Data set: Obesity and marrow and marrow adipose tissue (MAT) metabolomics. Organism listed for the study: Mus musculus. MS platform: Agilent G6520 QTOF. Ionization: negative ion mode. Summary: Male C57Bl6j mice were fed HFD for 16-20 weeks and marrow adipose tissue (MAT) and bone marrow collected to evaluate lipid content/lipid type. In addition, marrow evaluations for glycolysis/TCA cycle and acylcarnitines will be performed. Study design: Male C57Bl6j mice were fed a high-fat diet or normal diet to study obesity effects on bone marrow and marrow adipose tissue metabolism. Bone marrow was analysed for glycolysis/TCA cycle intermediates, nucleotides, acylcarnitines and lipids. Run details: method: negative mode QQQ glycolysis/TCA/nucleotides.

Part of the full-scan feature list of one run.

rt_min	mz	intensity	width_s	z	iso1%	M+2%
13.65	367.068	4.1e2	19	-	-	-
13.66	396.862	6.7e2	15	-	-	-
13.66	514.289	3.6e2	14	-	-	-
13.66	504.290	3.4e2	8	-	-	-
13.68	529.286	6.2e2	7	-	-	-
13.70	227.203	5.4e2	7	-	-	-
13.70	502.256	5.0e2	11	-	-	-
13.71	309.101	5.2e2	22	-	-	-
13.71	505.286	4.5e2	16	-	-	-
13.71	304.063	4.1e2	13	-	-	-
13.73	463.273	6.9e2	9	-	-	-
13.73	471.943	6.0e2	41	-	-	-
13.73	388.130	4.9e2	7	-	-	-
13.73	335.908	3.1e2	7	-	-	-
13.75	433.293	6.2e2	7	-	-	-
13.75	235.923	5.7e2	7	-	-	-
13.75	505.278	5.3e2	19	-	-	-
13.75	236.922	3.8e2	8	-	-	-
13.76	446.238	5.2e2	22	-	-	-
13.76	253.222	4.7e2	9	-	-	-
13.76	329.098	4.6e2	16	-	-	-
13.78	253.217	5.5e2	32	-	-	-
13.78	130.086	3.6e2	6	-	-	-
13.80	168.990	7.6e2	11	-	-	-
13.80	341.039	5.7e2	10	-	-	-
13.80	500.258	4.4e2	8	-	-	-
13.80	358.157	4.1e2	10	-	-	-
13.81	543.288	3.2e2	7	-	-	-
13.83	257.928	5.4e2	15	-	-	-
13.83	516.283	4.0e2	25	-	-	-
13.85	444.242	8.2e2	65	-	-	-
13.85	326.024	6.3e2	9	-	-	-
13.85	372.868	3.6e2	11	-	-	-
13.86	347.088	4.6e2	8	-	-	-
13.88	491.276	3.7e2	7	-	-	-
13.90	294.891	7.4e2	120	-	-	-
13.90	517.282	6.0e2	47	-	-	-
13.90	352.857	6.0e2	33	-	-	-
13.90	314.908	4.5e2	19	-	-	-
13.91	462.271	6.4e2	39	-	-	-
13.91	663.346	5.2e2	23	-	-	-
13.91	485.271	4.4e2	30	-	-	-
13.91	442.867	4.2e2	6	-	-	-
13.93	513.297	8.6e2	11	-	-	-
13.93	282.253	4.5e2	15	-	-	-
13.93	367.883	4.2e2	13	-	-	-
13.95	433.295	5.9e2	13	-	-	-
13.95	316.066	5.8e2	29	-	-	-
13.95	531.293	5.4e2	10	-	-	-
13.95	329.092	4.9e2	16	-	-	-
13.95	421.224	4.8e2	15	-	-	-
13.95	368.884	3.9e2	6	-	-	-
13.95	473.273	3.8e2	8	-	-	-
13.98	490.279	5.5e2	17	-	-	-
13.98	337.900	3.7e2	17	-	-	-
14.00	309.104	4.8e2	9	-	-	-
14.00	341.035	4.2e2	7	-	-	-
14.00	389.122	4.2e2	7	-	-	-
14.00	665.338	3.0e2	12	-	-	-
14.01	311.909	6.2e2	32	-	-	-
14.01	505.288	6.0e2	9	-	-	-
14.01	335.905	4.7e2	22	-	-	-
14.01	119.031	4.6e2	7	-	-	-
14.01	460.235	3.5e2	7	-	-	-
14.03	261.059	4.0e2	6	-	-	-
14.05	388.131	5.4e2	28	-	-	-
14.05	347.089	5.4e2	40	-	-	-
14.05	276.051	5.3e2	10	-	-	-
14.05	491.263	4.3e2	12	-	-	-
14.05	211.931	4.2e2	7	-	-	-
14.06	290.904	7.5e2	10	-	-	-
14.06	326.021	7.3e2	21	-	-	-
14.06	530.314	5.6e2	10	-	-	-
14.06	473.264	5.4e2	12	-	-	-
14.06	474.248	4.5e2	14	-	-	-
14.06	532.311	3.8e2	20	-	-	-
14.10	272.886	7.4e2	62	-	-	-
14.10	445.241	4.9e2	5	-	-	-
14.11	527.277	4.2e2	12	-	-	-
14.11	474.255	4.1e2	8	-	-	-
14.11	442.870	3.5e2	5	-	-	-
14.13	116.072	7.0e2	53	-	-	-
14.13	153.871	4.4e2	8	-	-	-
14.13	516.282	4.3e2	8	-	-	-
14.15	463.267	8.7e2	28	1	40	-
14.15	471.945	4.9e2	23	-	-	-
14.15	212.931	3.3e2	6	-	-	-
14.16	341.033	5.8e2	58	-	-	-
14.16	174.840	5.5e2	39	-	-	-
14.16	517.274	4.8e2	7	-	-	-
14.16	259.922	3.6e2	12	-	-	-
14.16	729.363	3.3e2	10	-	-	-
14.18	119.036	7.1e2	24	-	-	-
14.19	530.319	5.2e2	9	-	-	-
14.21	419.215	5.1e2	12	-	-	-
14.21	727.361	4.3e2	70	-	-	-
14.23	172.841	5.6e2	17	-	-	-
14.23	531.302	4.9e2	10	-	-	-
14.24	227.201	6.1e2	27	-	-	-
14.24	236.921	4.4e2	18	-	-	-
14.24	269.904	3.9e2	11	-	-	-
14.24	415.178	3.5e2	15	-	-	-
14.24	269.249	3.2e2	13	-	-	-
14.26	235.923	5.8e2	37	-	-	-
14.26	201.802	3.8e2	20	-	-	-
14.28	412.829	3.0e2	8	-	-	-
14.29	663.348	5.7e2	17	-	-	-
14.29	248.045	4.5e2	12	-	-	-
14.29	671.332	4.3e2	17	-	-	-
14.29	155.866	4.2e2	28	-	-	-
14.29	458.223	3.5e2	13	-	-	-
14.31	209.934	7.8e2	9	-	-	-
14.31	471.259	5.1e2	10	-	-	-
14.31	442.869	4.7e2	11	-	-	-
14.31	637.350	4.6e2	12	-	-	-
14.31	313.909	4.1e2	10	-	-	-
14.31	350.870	3.9e2	5	-	-	-
14.33	293.892	7.0e2	72	-	-	-
14.33	388.137	5.7e2	25	-	-	-
14.33	365.888	5.4e2	12	-	-	-
14.33	282.253	5.3e2	22	-	-	-
14.33	116.972	3.1e2	7	-	-	-
14.34	153.868	6.0e2	84	-	-	-
14.34	211.931	4.8e2	37	-	-	-
14.34	389.123	3.7e2	6	-	-	-
14.36	462.268	7.3e2	23	-	-	-
14.36	446.240	5.7e2	31	-	-	-
14.36	241.217	3.7e2	13	-	-	-
14.36	259.924	3.1e2	11	-	-	-
14.38	516.286	4.9e2	13	-	-	-
14.38	697.352	4.1e2	37	-	-	-
14.38	136.935	3.8e2	18	-	-	-
14.38	475.284	3.1e2	9	-	-	-
14.39	530.319	7.7e2	8	-	-	-
14.39	367.066	6.1e2	31	-	-	-
14.39	171.141	3.3e2	12	-	-	-
14.41	198.955	8.4e2	27	-	-	-
14.41	173.960	7.5e2	7	-	-	-
14.41	311.903	7.1e2	12	-	-	-
14.41	665.333	4.0e2	15	-	-	-
14.44	253.217	7.6e2	24	-	-	-
14.46	136.892	7.3e2	57	-	-	-
14.46	352.860	6.8e2	34	-	-	-
14.46	326.023	4.8e2	5	-	-	-
14.46	442.866	4.4e2	12	-	-	-
14.48	365.892	7.3e2	91	-	-	-
14.48	396.865	7.1e2	18	-	-	-
14.48	473.269	6.1e2	11	-	-	-
14.48	527.283	5.7e2	83	-	-	-
14.48	331.105	4.6e2	22	-	-	-
14.48	304.066	4.3e2	9	-	-	-
14.48	253.220	4.0e2	7	-	-	-
14.48	59.015	3.1e2	6	-	-	-
14.49	504.296	5.4e2	7	-	-	-
14.49	499.272	4.5e2	24	-	-	-
14.49	257.929	4.5e2	11	-	-	-
14.49	418.236	4.2e2	16	-	-	-
14.49	177.038	4.0e2	6	-	-	-
14.49	248.044	4.0e2	12	-	-	-
14.49	458.224	3.8e2	11	-	-	-
14.49	317.092	3.5e2	11	-	-	-
14.49	416.265	3.4e2	11	-	-	-
14.49	579.332	3.1e2	25	-	-	-
14.53	132.868	4.3e2	34	-	-	-
14.53	699.356	3.6e2	9	-	-	-
14.54	288.072	4.3e2	15	-	-	-
14.54	485.262	3.7e2	11	-	-	-
14.56	250.975	5.8e2	9	-	-	-
14.56	269.250	4.1e2	27	-	-	-
14.58	504.287	4.8e2	5	-	-	-
14.58	543.289	4.4e2	12	-	-	-
14.58	412.825	3.8e2	21	-	-	-
14.58	172.841	3.6e2	20	-	-	-
14.59	421.222	3.9e2	7	-	-	-
14.59	130.087	3.6e2	9	-	-	-
14.61	367.887	5.7e2	41	-	-	-
14.61	277.146	4.0e2	10	-	-	-
14.61	155.865	3.9e2	9	-	-	-
14.61	201.806	3.8e2	9	-	-	-
14.61	248.048	3.8e2	10	-	-	-
14.63	407.283	7.1e2	23	-	-	-
14.63	531.295	5.0e2	32	-	-	-
14.63	350.863	4.9e2	6	-	-	-
14.63	419.217	4.2e2	9	-	-	-
14.63	446.235	4.0e2	8	-	-	-
14.64	209.936	8.3e2	27	-	-	-
14.64	530.313	7.3e2	35	-	-	-
14.64	528.299	4.0e2	6	-	-	-
14.66	257.932	5.8e2	6	-	-	-
14.66	316.063	4.7e2	29	-	-	-
14.68	119.035	7.4e2	24	-	-	-
14.68	198.958	6.2e2	11	-	-	-
14.68	485.268	5.3e2	10	-	-	-
14.68	514.291	4.6e2	9	-	-	-
14.68	471.942	4.3e2	14	-	-	-
14.69	371.869	4.7e2	35	-	-	-
14.69	314.908	4.3e2	9	-	-	-
14.69	545.292	4.2e2	17	-	-	-
14.69	389.122	3.4e2	10	-	-	-
14.71	529.297	6.8e2	6	-	-	-
